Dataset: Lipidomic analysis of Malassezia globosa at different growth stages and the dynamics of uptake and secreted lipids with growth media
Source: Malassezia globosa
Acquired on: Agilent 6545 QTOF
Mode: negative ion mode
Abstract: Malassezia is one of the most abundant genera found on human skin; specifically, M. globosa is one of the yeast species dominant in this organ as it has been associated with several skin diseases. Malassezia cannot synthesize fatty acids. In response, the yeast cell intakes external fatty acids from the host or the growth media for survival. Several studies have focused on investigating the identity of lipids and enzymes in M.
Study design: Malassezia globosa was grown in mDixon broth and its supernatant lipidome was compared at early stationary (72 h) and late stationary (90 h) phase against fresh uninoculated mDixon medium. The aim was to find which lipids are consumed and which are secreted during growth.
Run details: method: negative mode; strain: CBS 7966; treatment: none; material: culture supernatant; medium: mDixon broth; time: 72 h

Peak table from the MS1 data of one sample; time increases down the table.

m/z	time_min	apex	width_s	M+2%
125.900	9.27	1.6e3	8	-
672.522	9.27	1.2e3	3	-
231.012	9.27	1.1e3	10	-
132.924	9.28	1.5e3	2	-
128.002	9.28	9.9e2	8	-
783.171	9.28	1.7e3	14	-
218.032	9.29	1.6e3	4	-
784.172	9.31	1.2e3	12	-
489.314	9.31	1.2e3	8	-
983.993	9.32	9.5e2	13	-
105.017	9.33	1.4e3	3	-
168.836	9.33	1.5e3	11	-
193.012	9.34	9.6e2	5	-
116.929	9.34	9.3e2	2	-
149.005	9.35	1.3e3	9	-
146.013	9.37	1.7e3	5	-
190.019	9.38	1.4e3	3	-
159.021	9.39	1.1e3	6	-
112.006	9.39	2.1e3	1	-
220.027	9.42	1.4e3	9	-
698.539	9.42	1.2e3	4	-
201.023	9.43	2.5e3	2	-
173.011	9.43	1.1e3	6	-
115.921	9.43	1.6e3	9	-
246.027	9.44	1.8e3	4	-
234.026	9.44	1.4e3	3	-
805.987	9.46	1.1e3	4	-
170.833	9.46	2.2e3	11	-
231.011	9.49	9.5e2	7	-
235.023	9.51	1.3e3	5	-
160.011	9.51	9.3e2	2	-
217.035	9.52	9.6e2	6	-
339.328	9.53	1.1e3	6	-
246.065	9.58	1.1e3	5	-
230.014	9.59	1.2e3	10	-
754.526	9.60	1.3e3	3	-
231.014	9.60	1.0e3	3	-
177.002	9.61	1.1e3	8	-
234.027	9.61	1.0e3	8	-
175.873	9.61	9.5e2	4	-
158.027	9.62	1.1e3	4	-
104.998	9.64	1.5e3	3	-
219.029	9.67	1.8e3	17	-
159.022	9.69	9.4e2	4	-
172.830	9.69	1.8e3	7	-
165.041	9.69	1.0e3	4	-
221.025	9.70	9.8e2	13	-
132.923	9.72	1.4e3	4	-
489.315	9.72	1.4e3	26	-
239.060	9.73	1.3e3	1	-
175.021	9.74	1.7e3	8	-
429.286	9.74	9.3e2	7	-
119.025	9.77	1.2e3	2	-
219.011	9.77	1.1e3	6	-
159.021	9.77	1.4e3	5	-
173.011	9.79	1.0e3	3	-
128.998	9.80	1.6e3	1	-
148.008	9.82	9.6e2	13	-
174.828	9.82	9.3e2	5	-
160.010	9.82	1.0e3	4	-
176.020	9.84	9.7e2	7	-
185.010	9.85	9.9e2	4	-
231.012	9.89	1.4e3	4	-
230.015	9.89	9.5e2	3	-
513.328	9.89	1.0e3	2	-
772.537	9.91	2.5e3	3	-
730.546	9.91	2.2e3	5	-
293.179	9.91	1.3e3	11	-
771.535	9.91	1.3e3	4	-
247.061	9.91	1.3e3	6	-
826.549	9.91	1.1e3	3	-
460.313	9.92	1.2e3	4	-
774.545	9.92	9.3e2	3	-
115.921	9.92	1.9e3	3	-
143.901	9.92	1.8e3	6	-
800.546	9.92	1.7e3	4	40
218.929	9.92	1.5e3	4	-
799.551	9.92	1.2e3	4	-
822.513	9.92	1.2e3	6	-
558.333	9.92	1.1e3	8	-
191.016	9.93	1.3e3	14	-
517.323	9.93	1.1e3	6	-
177.001	9.95	1.0e3	3	-
489.317	9.95	1.3e3	8	-
451.294	9.97	1.4e3	22	-
139.007	9.97	1.7e3	2	-
177.017	9.97	1.2e3	4	-
128.998	9.97	1.2e3	4	-
234.025	9.98	9.5e2	6	-
339.329	9.98	9.3e2	7	-
134.036	10.01	1.0e3	5	-
203.033	10.01	9.6e2	11	-
113.003	10.02	1.8e3	3	-
104.022	10.05	9.5e2	5	-
775.550	10.06	1.5e3	3	-
221.024	10.06	9.8e2	7	-
780.541	10.06	1.9e3	4	-
128.998	10.06	1.1e3	5	-
417.323	10.06	9.9e2	14	-
159.025	10.06	9.3e2	2	-
756.562	10.07	1.5e3	5	-
798.553	10.07	1.2e3	5	-
826.563	10.07	1.1e3	4	44
797.549	10.07	9.3e2	3	-
461.311	10.08	1.3e3	7	-
848.530	10.08	1.2e3	5	-
1426.113	10.08	9.8e2	4	79
485.317	10.08	1.2e3	16	-
115.921	10.09	1.8e3	5	-
109.041	10.11	1.0e3	5	-
104.997	10.12	1.5e3	4	-
559.329	10.12	1.3e3	4	-
192.015	10.13	1.1e3	1	-
116.929	10.14	9.8e2	5	-
103.002	10.17	2.3e3	1	-
247.025	10.18	2.0e3	8	-
116.026	10.18	1.2e3	2	-
383.355	10.18	1.1e3	6	-
125.899	10.19	1.3e3	5	-
156.014	10.22	1.6e3	3	-
105.017	10.25	1.5e3	3	-
148.008	10.25	1.1e3	3	-
190.019	10.25	1.6e3	2	-
128.999	10.26	1.3e3	10	-
149.004	10.30	1.3e3	3	-
217.035	10.32	1.1e3	7	-
176.020	10.34	1.0e3	4	-
219.029	10.35	1.7e3	9	-
146.012	10.37	1.6e3	4	-
174.828	10.37	9.4e2	12	-
161.004	10.38	1.3e3	5	-
247.024	10.41	1.4e3	10	-
284.269	10.42	1.2e3	10	-
489.320	10.42	1.2e3	3	-
231.013	10.42	1.0e3	9	-
129.002	10.42	9.3e2	7	-
701.586	10.43	1.1e3	8	-
136.863	10.46	1.3e3	8	-
247.061	10.48	1.0e3	9	-
174.024	10.50	1.7e3	11	-
247.026	10.51	1.3e3	1	-
128.998	10.53	1.3e3	5	-
246.027	10.54	1.4e3	2	-
811.202	10.54	1.3e3	11	-
813.204	10.54	1.1e3	2	-
119.025	10.54	1.0e3	7	-
857.190	10.55	2.2e3	8	73
218.032	10.55	1.6e3	6	-
812.204	10.55	1.2e3	7	-
856.193	10.55	1.1e3	5	-
886.200	10.55	1.0e3	4	-
275.017	10.55	9.3e2	2	-
182.989	10.56	1.9e3	6	-
234.027	10.58	1.2e3	8	-
231.014	10.58	1.1e3	4	-
221.024	10.58	9.3e2	10	-
160.010	10.59	1.0e3	7	-
700.553	10.61	9.8e2	4	-
262.038	10.64	1.1e3	6	-
231.014	10.64	1.0e3	5	-
173.011	10.66	1.4e3	2	-
159.021	10.66	1.0e3	11	-
207.011	10.67	1.1e3	6	-
104.997	10.69	1.7e3	2	-
255.233	10.71	9.5e2	8	-
489.315	10.73	1.5e3	17	-
139.007	10.74	1.1e3	9	-
161.005	10.74	1.2e3	13	-
206.014	10.74	1.2e3	4	-
104.001	10.74	1.1e3	10	-
107.025	10.76	1.2e3	1	-
149.004	10.77	1.6e3	4	-
247.025	10.79	1.5e3	24	-
217.035	10.79	9.9e2	4	-
128.998	10.80	1.2e3	10	-
955.972	10.82	2.1e3	6	-
146.012	10.83	1.6e3	8	-
694.544	10.83	1.2e3	4	-
128.001	10.86	1.3e3	3	-
945.203	10.86	9.9e2	4	-
104.997	10.87	1.3e3	10	-
234.026	10.87	1.3e3	7	-
148.008	10.87	1.1e3	3	-
235.023	10.88	1.0e3	10	-
473.311	10.88	9.6e2	6	-
239.060	10.89	1.1e3	9	-
129.021	10.90	1.9e3	3	-
247.061	10.91	9.6e2	3	-
247.027	10.94	1.1e3	2	-
714.570	10.96	1.4e3	6	-
983.992	10.96	1.3e3	6	-
715.573	10.96	1.1e3	4	-
233.029	10.96	1.1e3	9	-
255.233	10.97	1.1e3	7	-
112.007	10.97	1.5e3	2	-
114.936	10.98	1.0e3	2	-
281.250	10.99	1.0e3	2	-
129.002	11.00	9.9e2	4	-
513.330	11.00	1.2e3	3	-
168.836	11.01	1.3e3	2	-
